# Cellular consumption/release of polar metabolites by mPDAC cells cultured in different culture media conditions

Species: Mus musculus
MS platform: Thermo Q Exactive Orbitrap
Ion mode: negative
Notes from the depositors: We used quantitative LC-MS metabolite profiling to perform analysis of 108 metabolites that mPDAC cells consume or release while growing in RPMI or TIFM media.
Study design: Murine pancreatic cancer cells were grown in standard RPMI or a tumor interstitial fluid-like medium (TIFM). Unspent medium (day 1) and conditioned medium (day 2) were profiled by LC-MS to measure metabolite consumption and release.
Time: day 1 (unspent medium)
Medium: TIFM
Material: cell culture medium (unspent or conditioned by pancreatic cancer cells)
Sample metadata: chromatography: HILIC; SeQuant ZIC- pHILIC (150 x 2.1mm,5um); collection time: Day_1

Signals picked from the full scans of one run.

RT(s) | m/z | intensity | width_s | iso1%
115 | 115.603 | 1.1e5 | 21 | -
115 | 455.195 | 1.1e5 | 10 | -
115 | 98.827 | 1.0e5 | 14 | -
115 | 125.903 | 9.6e4 | 7 | -
115 | 136.086 | 9.6e4 | 6 | -
115 | 84.870 | 8.1e4 | 10 | -
116 | 881.679 | 2.4e5 | 20 | -
116 | 353.203 | 2.1e5 | 13 | -
116 | 373.173 | 1.9e5 | 13 | -
116 | 159.413 | 1.9e5 | 12 | -
116 | 395.248 | 1.8e5 | 10 | -
116 | 210.349 | 1.7e5 | 15 | -
116 | 188.417 | 1.6e5 | 19 | -
116 | 250.850 | 1.6e5 | 19 | -
116 | 76.971 | 1.5e5 | 78 | -
116 | 483.226 | 1.5e5 | 8 | -
116 | 258.243 | 1.5e5 | 9 | -
116 | 115.995 | 1.4e5 | 17 | -
116 | 271.319 | 1.3e5 | 20 | -
116 | 94.774 | 1.3e5 | 15 | -
116 | 85.216 | 1.3e5 | 16 | -
116 | 384.526 | 1.2e5 | 20 | -
116 | 98.832 | 1.1e5 | 12 | -
116 | 89.206 | 1.1e5 | 21 | -
116 | 608.041 | 1.1e5 | 9 | -
116 | 201.636 | 1.1e5 | 17 | -
116 | 82.636 | 1.1e5 | 19 | -
116 | 75.478 | 1.0e5 | 9 | -
116 | 74.844 | 1.0e5 | 22 | -
116 | 85.251 | 1.0e5 | 15 | -
116 | 465.293 | 9.1e4 | 13 | -
116 | 85.213 | 8.5e4 | 20 | -
116 | 74.245 | 8.3e4 | 16 | -
116 | 85.192 | 8.1e4 | 12 | -
117 | 662.398 | 2.3e5 | 13 | -
117 | 669.546 | 2.3e5 | 13 | -
117 | 755.664 | 2.3e5 | 8 | -
117 | 70.818 | 2.2e5 | 17 | -
117 | 159.528 | 1.8e5 | 12 | -
117 | 255.270 | 1.7e5 | 9 | -
117 | 385.319 | 1.6e5 | 6 | -
117 | 463.979 | 1.4e5 | 12 | -
117 | 301.903 | 1.4e5 | 20 | -
117 | 167.042 | 1.4e5 | 8 | -
117 | 158.589 | 1.2e5 | 14 | -
117 | 97.989 | 1.2e5 | 16 | -
117 | 340.666 | 1.2e5 | 8 | -
117 | 109.795 | 1.2e5 | 19 | -
117 | 162.539 | 1.1e5 | 22 | -
117 | 99.419 | 9.9e4 | 19 | -
117 | 209.604 | 9.5e4 | 8 | -
117 | 88.770 | 9.1e4 | 8 | -
117 | 98.940 | 8.7e4 | 8 | -
118 | 865.161 | 2.3e5 | 10 | -
118 | 301.241 | 2.1e5 | 10 | -
118 | 413.201 | 2.1e5 | 16 | -
118 | 279.166 | 2.0e5 | 14 | -
118 | 464.271 | 1.7e5 | 10 | -
118 | 169.100 | 1.7e5 | 19 | -
118 | 586.763 | 1.6e5 | 12 | -
118 | 321.213 | 1.6e5 | 21 | -
118 | 168.753 | 1.5e5 | 10 | -
118 | 341.031 | 1.5e5 | 6 | -
118 | 245.159 | 1.4e5 | 20 | -
118 | 197.527 | 1.4e5 | 15 | -
118 | 269.273 | 1.3e5 | 16 | -
118 | 108.137 | 1.3e5 | 16 | -
118 | 146.692 | 1.2e5 | 14 | -
118 | 104.414 | 1.1e5 | 19 | -
118 | 116.002 | 1.0e5 | 13 | -
118 | 86.409 | 1.0e5 | 13 | -
118 | 102.876 | 1.0e5 | 20 | -
118 | 144.137 | 9.8e4 | 20 | -
118 | 138.058 | 9.7e4 | 13 | -
118 | 74.225 | 9.2e4 | 6 | -
118 | 90.031 | 9.1e4 | 23 | -
118 | 90.447 | 9.0e4 | 14 | -
118 | 143.302 | 8.7e4 | 16 | -
118 | 85.239 | 8.3e4 | 13 | -
118 | 73.602 | 6.6e4 | 16 | -
119 | 523.382 | 2.3e5 | 16 | -
119 | 271.289 | 2.2e5 | 17 | -
119 | 725.610 | 2.0e5 | 13 | -
119 | 216.295 | 1.6e5 | 17 | -
119 | 283.220 | 1.6e5 | 19 | -
119 | 433.159 | 1.5e5 | 14 | -
119 | 256.744 | 1.4e5 | 20 | -
119 | 184.704 | 1.4e5 | 16 | -
119 | 340.996 | 1.3e5 | 10 | -
119 | 176.458 | 1.3e5 | 19 | -
119 | 136.087 | 1.2e5 | 14 | -
119 | 254.238 | 1.2e5 | 13 | -
119 | 173.091 | 1.2e5 | 20 | -
119 | 227.529 | 1.2e5 | 16 | -
119 | 78.090 | 1.0e5 | 13 | -
119 | 287.175 | 9.6e4 | 23 | -
119 | 150.205 | 9.1e4 | 15 | -
119 | 140.835 | 8.7e4 | 8 | -
119 | 85.204 | 8.6e4 | 10 | -
119 | 138.036 | 7.6e4 | 9 | -
119 | 78.766 | 6.8e4 | 19 | -
120 | 669.483 | 2.5e5 | 13 | -
120 | 294.400 | 1.9e5 | 16 | -
120 | 159.531 | 1.8e5 | 14 | -
120 | 261.073 | 1.5e5 | 15 | -
120 | 349.279 | 1.4e5 | 21 | -
120 | 211.734 | 1.4e5 | 20 | -
120 | 232.614 | 1.3e5 | 17 | -
120 | 105.986 | 1.2e5 | 9 | -
120 | 230.306 | 1.1e5 | 14 | -
120 | 237.872 | 1.1e5 | 10 | -
120 | 138.042 | 1.1e5 | 13 | -
120 | 585.515 | 1.1e5 | 13 | -
120 | 96.132 | 1.1e5 | 6 | -
120 | 152.924 | 1.1e5 | 20 | -
120 | 72.690 | 1.0e5 | 9 | -
120 | 128.692 | 9.8e4 | 19 | -
120 | 121.884 | 9.7e4 | 13 | -
120 | 81.553 | 8.3e4 | 10 | -
122 | 321.177 | 2.3e5 | 14 | -
122 | 423.939 | 1.9e5 | 16 | -
122 | 350.359 | 1.8e5 | 19 | -
122 | 613.548 | 1.4e5 | 12 | -
122 | 224.223 | 1.3e5 | 8 | -
122 | 79.106 | 1.3e5 | 17 | -
122 | 291.199 | 1.3e5 | 87 | -
122 | 130.847 | 1.1e5 | 13 | -
122 | 312.353 | 1.1e5 | 21 | -
122 | 81.197 | 9.2e4 | 17 | -
122 | 93.443 | 8.8e4 | 10 | -
122 | 74.173 | 7.1e4 | 10 | -
123 | 168.752 | 1.2e5 | 20 | -
123 | 184.705 | 1.1e5 | 10 | -
123 | 212.981 | 1.0e5 | 7 | -
123 | 329.089 | 9.9e4 | 9 | -
123 | 183.969 | 8.0e4 | 244 | -
123 | 74.234 | 7.9e4 | 10 | -
124 | 199.172 | 2.6e5 | 12 | -
124 | 255.273 | 2.5e5 | 14 | -
124 | 253.219 | 1.6e5 | 14 | -
124 | 279.235 | 1.6e5 | 13 | -
124 | 463.698 | 8.8e4 | 13 | -
124 | 383.300 | 8.7e4 | 8 | -
124 | 206.254 | 8.6e4 | 12 | -
125 | 755.663 | 1.6e5 | 10 | -
125 | 544.353 | 8.9e4 | 10 | -
126 | 159.474 | 2.4e5 | 7 | -
126 | 229.056 | 1.6e5 | 9 | -
126 | 96.010 | 1.4e5 | 29 | -
126 | 377.204 | 1.2e5 | 7 | -
126 | 168.991 | 1.1e5 | 10 | -
126 | 264.923 | 7.9e4 | 9 | -
126 | 455.195 | 7.5e4 | 7 | -
126 | 350.365 | 7.3e4 | 12 | -
127 | 392.269 | 2.3e5 | 23 | -
127 | 271.230 | 1.5e5 | 13 | -
127 | 269.141 | 1.2e5 | 9 | -
127 | 258.245 | 1.1e5 | 10 | -
127 | 112.053 | 7.7e4 | 26 | -
127 | 74.531 | 7.3e4 | 8 | -
127 | 255.296 | 7.0e4 | 7 | -
129 | 791.562 | 8.5e4 | 9 | -
129 | 74.226 | 5.3e4 | 8 | -
129 | 134.896 | 4.7e4 | 22 | -
130 | 355.269 | 1.3e5 | 16 | -
130 | 604.331 | 1.2e5 | 12 | -
130 | 368.250 | 1.1e5 | 14 | -
130 | 906.710 | 1.0e5 | 8 | -
130 | 253.147 | 7.4e4 | 7 | -
130 | 341.182 | 6.4e4 | 8 | -
131 | 451.258 | 1.7e5 | 18 | -
131 | 556.331 | 1.6e5 | 19 | 34
131 | 165.042 | 1.3e5 | 16 | -
131 | 241.074 | 1.1e5 | 12 | -
131 | 159.415 | 8.6e4 | 9 | -
131 | 501.375 | 6.1e4 | 9 | -
131 | 85.194 | 5.1e4 | 9 | -
131 | 80.966 | 4.7e4 | 21 | -
131 | 119.313 | 4.0e4 | 14 | -
132 | 220.064 | 1.6e5 | 9 | -
132 | 499.359 | 1.3e5 | 22 | -
132 | 499.297 | 9.9e4 | 11 | -
132 | 159.418 | 5.7e4 | 9 | -
132 | 119.947 | 5.4e4 | 11 | -
132 | 98.831 | 4.9e4 | 9 | -
132 | 687.963 | 4.5e4 | 7 | -
133 | 171.141 | 2.4e5 | 13 | -
133 | 217.054 | 1.7e5 | 11 | -
133 | 159.476 | 1.3e5 | 13 | -
133 | 201.024 | 7.6e4 | 9 | -
133 | 662.390 | 5.6e4 | 9 | -
133 | 464.270 | 5.5e4 | 9 | -
133 | 255.184 | 5.0e4 | 8 | -
133 | 859.702 | 4.7e4 | 9 | -
133 | 107.594 | 3.8e4 | 5 | -
134 | 249.034 | 1.0e5 | 13 | -
134 | 91.041 | 7.0e4 | 9 | -
134 | 374.283 | 4.7e4 | 9 | -
134 | 140.920 | 4.3e4 | 14 | -
134 | 497.343 | 4.3e4 | 12 | -
